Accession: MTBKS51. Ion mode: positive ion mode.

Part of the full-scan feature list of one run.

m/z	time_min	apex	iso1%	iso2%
478.426	17.68	1.0e2	-	-
596.516	17.68	1.0e2	-	-
589.531	17.68	9.7e1	-	-
718.558	17.68	5.4e1	-	-
725.627	17.68	4.5e1	-	-
472.376	17.68	4.2e1	-	-
494.452	17.69	1.2e2	-	-
533.472	17.69	1.2e2	-	-
670.583	17.69	1.1e2	-	-
313.232	17.69	8.3e1	-	-
712.614	17.69	8.3e1	-	-
525.406	17.69	7.3e1	-	-
611.513	17.69	6.3e1	-	-
772.233	17.69	4.6e1	-	-
358.262	17.69	4.4e1	-	-
773.225	17.69	3.7e1	-	-
377.312	17.69	3.3e1	-	-
516.433	17.70	8.9e1	-	-
437.377	17.70	8.8e1	-	-
581.473	17.70	8.2e1	-	-
417.312	17.70	8.0e1	-	-
716.556	17.70	5.9e1	-	-
747.569	17.70	5.7e1	-	-
751.521	17.70	5.3e1	-	-
444.341	17.70	5.0e1	-	-
721.506	17.70	4.9e1	-	-
1161.354	17.70	4.2e1	76	-
774.239	17.70	3.9e1	-	-
718.719	17.70	3.8e1	-	-
518.454	17.71	1.1e2	-	-
630.585	17.71	1.1e2	-	-
502.421	17.71	7.6e1	-	-
638.656	17.71	7.4e1	-	-
644.487	17.71	7.2e1	-	-
744.586	17.71	6.1e1	-	-
739.612	17.71	5.1e1	-	-
700.228	17.71	4.9e1	-	-
505.325	17.71	4.7e1	-	-
598.631	17.71	3.2e1	-	-
273.168	17.72	1.2e2	-	-
626.553	17.72	1.1e2	-	-
407.334	17.72	1.1e2	-	-
558.483	17.72	1.1e2	-	-
540.544	17.72	9.7e1	-	-
490.420	17.72	9.1e1	-	-
624.639	17.72	8.4e1	-	-
582.483	17.72	8.0e1	-	-
655.565	17.72	7.6e1	-	-
697.595	17.72	6.7e1	-	-
498.502	17.72	6.2e1	-	-
460.358	17.72	6.2e1	-	-
511.391	17.72	4.8e1	-	-
761.230	17.72	3.9e1	-	-
786.627	17.72	3.4e1	-	-
515.422	17.72	1.1e2	-	-
610.620	17.72	9.5e1	-	-
659.521	17.72	8.3e1	-	-
547.396	17.72	8.1e1	-	-
512.512	17.72	7.1e1	-	-
694.508	17.72	5.7e1	-	-
681.558	17.72	5.7e1	-	-
520.478	17.73	1.2e2	-	-
554.558	17.73	1.1e2	-	-
599.519	17.73	1.1e2	-	-
501.407	17.73	1.1e2	-	-
577.540	17.73	1.0e2	-	-
670.593	17.73	9.9e1	-	-
703.556	17.73	9.9e1	-	-
525.502	17.73	9.7e1	-	-
672.537	17.73	9.0e1	-	-
593.580	17.73	8.9e1	-	-
540.439	17.73	8.4e1	-	-
533.361	17.73	7.9e1	-	-
583.584	17.73	6.6e1	-	-
644.500	17.73	6.1e1	-	-
784.652	17.73	3.5e1	-	-
352.300	17.73	3.3e1	-	-
452.405	17.74	1.2e2	-	-
504.439	17.74	1.1e2	-	-
644.599	17.74	9.2e1	-	-
582.596	17.74	8.4e1	-	-
425.371	17.74	7.8e1	-	-
581.576	17.74	7.4e1	-	-
457.346	17.74	6.1e1	-	-
536.161	17.74	4.3e1	-	-
424.367	17.75	1.2e2	-	-
461.382	17.75	1.1e2	-	-
597.499	17.75	1.0e2	-	-
449.375	17.75	1.0e2	-	-
492.437	17.75	1.0e2	-	-
540.538	17.75	9.7e1	-	-
466.419	17.75	9.3e1	-	-
627.525	17.75	8.8e1	-	-
598.508	17.75	8.6e1	-	-
431.333	17.75	8.3e1	-	-
625.530	17.75	7.9e1	-	-
691.527	17.75	6.5e1	-	-
434.360	17.75	5.4e1	-	-
1148.335	17.75	3.8e1	-	-
546.488	17.76	1.2e2	-	-
527.439	17.76	1.2e2	-	-
559.487	17.76	1.1e2	-	-
541.443	17.76	1.0e2	-	-
616.473	17.76	9.9e1	-	-
423.354	17.76	9.8e1	-	-
511.489	17.76	9.7e1	-	-
664.665	17.76	8.9e1	-	-
464.411	17.76	8.8e1	-	-
488.394	17.76	7.9e1	-	-
674.653	17.76	7.8e1	-	-
619.594	17.76	7.2e1	-	-
652.667	17.76	6.5e1	-	-
383.334	17.76	4.6e1	-	-
470.465	17.76	4.2e1	-	-
650.648	17.77	1.1e2	-	-
451.391	17.77	1.1e2	-	-
539.520	17.77	9.5e1	-	-
439.394	17.77	9.2e1	-	-
433.349	17.77	9.1e1	-	-
379.301	17.77	7.2e1	-	-
593.483	17.77	6.7e1	-	-
790.612	17.77	5.6e1	-	-
460.378	17.77	5.1e1	-	-
694.492	17.77	4.8e1	-	-
432.342	17.77	4.4e1	-	-
918.728	17.77	3.9e1	-	-
656.569	17.77	1.2e2	-	-
574.524	17.77	1.2e2	-	-
532.466	17.77	1.2e2	-	-
421.347	17.77	1.1e2	-	-
509.469	17.77	1.1e2	-	-
596.611	17.77	1.1e2	-	-
335.279	17.77	8.8e1	-	-
476.410	17.77	8.5e1	-	-
516.440	17.77	7.8e1	-	-
422.361	17.77	7.2e1	-	-
448.370	17.77	6.4e1	-	-
486.394	17.77	6.4e1	-	-
663.473	17.77	6.0e1	-	-
474.388	17.77	6.0e1	-	-
707.518	17.77	5.9e1	-	-
699.211	17.77	5.6e1	-	-
354.284	17.77	4.7e1	-	-
481.440	17.78	9.9e1	-	-
555.451	17.78	9.3e1	-	-
379.306	17.78	8.5e1	-	-
617.483	17.78	8.4e1	-	-
612.181	17.78	4.3e1	-	-
397.344	17.79	1.0e2	-	-
368.301	17.79	6.3e1	-	-
654.604	17.80	9.3e1	-	-
484.826	17.80	8.2e1	-	-
482.821	17.80	3.8e1	-	-
508.827	17.81	1.2e2	-	-
720.590	17.81	9.7e1	-	-
704.569	17.81	9.0e1	-	-
462.828	17.81	8.4e1	-	-
416.795	17.81	8.0e1	-	-
134.958	17.82	1.1e2	-	-
254.857	17.82	1.0e2	-	-
184.987	17.84	8.0e1	-	-
170.965	17.85	8.4e1	-	-
153.987	17.85	3.7e1	-	-
158.004	17.86	1.2e2	-	-
130.010	17.86	9.3e1	-	-
421.790	17.86	5.3e1	-	-
300.894	17.87	1.2e2	-	-
326.882	17.87	6.8e1	-	-
277.864	17.88	1.0e2	-	-
102.014	17.88	5.1e1	-	-
330.877	17.88	4.4e1	-	-
124.960	17.88	3.4e1	-	-
126.965	17.88	6.1e1	-	-
145.932	17.88	5.8e1	-	-
153.002	17.88	4.6e1	-	-
156.974	17.89	9.5e1	-	-
271.886	17.89	7.7e1	-	-
105.964	17.89	6.4e1	-	-
301.893	17.89	5.6e1	-	-
112.960	17.89	5.2e1	-	-
109.021	17.89	4.2e1	-	-
314.875	17.89	3.6e1	-	-
305.878	17.90	6.4e1	-	-
308.889	17.90	4.2e1	-	-
418.792	17.90	3.3e1	-	-
416.784	17.90	3.3e1	-	-
169.980	17.91	1.1e2	-	-
171.993	17.91	1.1e2	-	-
110.521	17.91	7.8e1	-	-
138.996	17.91	5.5e1	-	-
375.792	17.91	3.9e1	-	-
494.798	17.92	5.4e1	-	-
129.960	17.92	3.3e1	-	-
147.970	17.93	1.2e2	-	-
304.884	17.93	1.0e2	-	-
275.887	17.93	1.0e2	-	-
259.884	17.93	8.1e1	-	-
404.796	17.93	3.7e1	-	-
453.781	17.94	6.4e1	-	-
276.896	17.94	5.6e1	-	-
